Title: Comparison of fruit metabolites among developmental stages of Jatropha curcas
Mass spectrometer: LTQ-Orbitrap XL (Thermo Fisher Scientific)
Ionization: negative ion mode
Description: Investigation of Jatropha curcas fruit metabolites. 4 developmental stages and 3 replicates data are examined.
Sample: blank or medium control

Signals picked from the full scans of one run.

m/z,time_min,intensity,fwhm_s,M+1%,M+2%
288.946,24.82,4.1e4,62,-,-
432.062,24.87,5.9e4,30,-,-
577.636,24.90,5.2e4,18,-,-
177.040,24.90,5.1e4,26,-,-
283.954,24.90,4.9e4,51,-,-
728.272,24.90,3.3e4,16,-,-
478.058,24.93,5.6e4,60,-,-
836.356,24.93,5.4e4,35,-,-
1324.647,24.93,4.8e4,49,-,-
1137.653,24.93,4.3e4,46,-,-
577.578,24.96,5.6e4,26,-,-
412.100,24.96,4.3e4,44,-,-
253.056,24.96,3.5e4,11,-,-
577.316,24.96,2.8e4,14,-,-
304.099,24.99,5.1e4,32,-,-
218.966,24.99,4.4e4,23,-,-
577.294,25.02,4.7e4,28,-,-
577.283,25.02,4.5e4,25,-,-
446.068,25.02,3.4e4,25,-,-
348.109,25.05,5.5e4,14,-,-
220.965,25.05,4.5e4,55,-,-
348.092,25.05,4.2e4,18,-,-
792.083,25.05,3.7e4,16,-,-
1163.677,25.05,3.6e4,12,-,-
710.216,25.05,2.5e4,23,-,-
128.035,25.08,5.8e4,53,-,-
219.845,25.08,2.3e4,12,-,-
242.051,25.14,3.6e4,16,-,-
964.504,25.14,3.6e4,26,-,-
227.065,25.14,3.4e4,16,-,-
529.167,25.17,4.0e4,42,-,-
577.401,25.17,3.5e4,19,-,-
577.650,25.20,5.2e4,12,-,-
149.045,25.20,3.9e4,30,-,-
1324.649,25.20,3.7e4,14,-,-
577.373,25.29,5.4e4,18,-,-
1041.605,25.29,4.9e4,14,-,-
867.291,25.29,4.8e4,55,-,-
577.384,25.32,4.6e4,11,-,-
577.434,25.32,4.5e4,32,-,-
